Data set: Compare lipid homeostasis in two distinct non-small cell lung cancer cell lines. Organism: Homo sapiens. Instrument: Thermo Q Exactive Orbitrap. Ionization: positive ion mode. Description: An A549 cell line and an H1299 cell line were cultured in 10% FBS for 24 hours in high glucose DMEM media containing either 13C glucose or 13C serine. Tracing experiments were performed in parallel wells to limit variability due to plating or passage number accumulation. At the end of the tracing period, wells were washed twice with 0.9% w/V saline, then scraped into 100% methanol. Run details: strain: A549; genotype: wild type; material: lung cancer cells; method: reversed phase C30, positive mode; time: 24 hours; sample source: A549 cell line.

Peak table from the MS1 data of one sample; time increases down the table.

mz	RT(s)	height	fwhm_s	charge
1000.873	1641	2.8e5	56	-
786.744	1641	2.4e5	124	-
1009.966	1641	2.1e5	6	-
452.243	1642	2.1e5	51	-
680.673	1642	1.9e5	9	-
416.373	1643	8.4e5	538	-
816.718	1643	3.2e5	9	-
424.212	1643	2.2e5	42	-
483.271	1643	2.1e5	14	-
439.211	1643	2.0e5	34	-
688.606	1643	1.9e5	9	-
781.692	1644	2.8e5	40	-
1312.192	1644	2.7e5	21	-
651.667	1644	1.8e5	41	-
1026.954	1646	2.1e5	32	-
433.330	1647	2.3e5	53	-
643.604	1648	2.3e5	26	-
919.880	1648	2.1e5	8	-
424.212	1649	1.9e5	25	-
541.336	1650	7.5e5	561	-
646.633	1650	4.6e5	11	-
897.655	1650	3.3e5	28	-
539.311	1650	2.4e5	9	-
998.922	1651	2.4e5	17	-
479.320	1651	2.4e5	52	-
283.282	1651	1.8e5	43	-
715.633	1652	2.3e5	17	-
815.735	1652	2.2e5	8	-
537.506	1652	2.2e5	31	-
695.694	1652	1.8e5	14	-
732.546	1653	2.8e5	18	-
786.744	1653	2.5e5	31	-
724.730	1653	2.2e5	16	-
770.716	1654	2.3e5	12	-
519.907	1654	2.0e5	15	-
789.612	1655	2.4e5	48	-
1008.962	1655	2.3e5	20	-
260.157	1655	2.1e5	17	-
1047.989	1656	2.3e5	9	-
791.735	1656	2.1e5	22	-
763.703	1657	2.3e5	16	-
996.913	1657	2.3e5	25	-
577.949	1658	2.4e5	9	-
1049.999	1658	2.1e5	8	-
575.320	1660	4.0e5	14	-
484.270	1660	3.4e5	27	-
797.722	1660	2.2e5	24	-
404.245	1660	1.9e5	18	-
556.442	1661	3.6e5	21	-
1040.969	1661	2.2e5	9	-
408.310	1661	2.0e5	93	-
740.728	1661	2.4e5	16	-
609.593	1661	2.2e5	26	-
939.849	1662	1.1e6	511	-
1019.968	1662	3.0e5	7	1
1057.967	1662	2.2e5	11	-
483.272	1662	2.1e5	38	-
772.693	1663	2.2e5	20	-
635.489	1663	2.1e5	40	-
615.488	1663	2.0e5	14	-
674.505	1663	2.0e5	41	-
773.692	1663	1.9e5	37	-
390.068	1663	1.8e5	20	-
697.588	1664	2.8e5	10	-
830.771	1664	2.5e5	79	-
1027.998	1664	2.4e5	5	-
679.575	1664	2.4e5	40	-
1032.009	1664	2.1e5	22	-
439.211	1664	1.9e5	17	-
1312.193	1665	2.8e5	23	-
241.227	1666	2.2e5	15	-
690.641	1666	2.2e5	43	-
802.703	1667	1.9e5	5	-
450.284	1667	3.8e5	64	-
660.603	1669	4.8e5	80	-
757.700	1669	2.4e5	11	-
223.064	1669	2.1e5	9	-
777.720	1670	2.2e5	60	-
444.280	1670	2.1e5	36	-
773.731	1671	1.9e5	17	-
404.352	1672	2.3e5	19	-
466.380	1672	1.9e5	13	-
648.649	1672	3.9e5	33	-
724.729	1672	2.9e5	8	-
400.254	1672	2.8e5	10	-
801.726	1672	2.6e5	14	-
776.685	1672	2.4e5	54	-
962.735	1672	2.4e5	31	-
1021.976	1673	4.6e5	10	1
408.286	1673	2.2e5	14	-
677.692	1673	2.1e5	29	-
1016.961	1674	2.2e5	7	1
1025.991	1675	4.2e5	9	-
815.735	1675	1.9e5	14	-
679.636	1676	1.2e6	690	-
982.862	1676	4.8e5	45	-
715.599	1676	4.3e5	8	-
1019.969	1676	3.5e5	8	-
1035.022	1676	2.7e5	5	-
789.613	1676	2.3e5	53	-
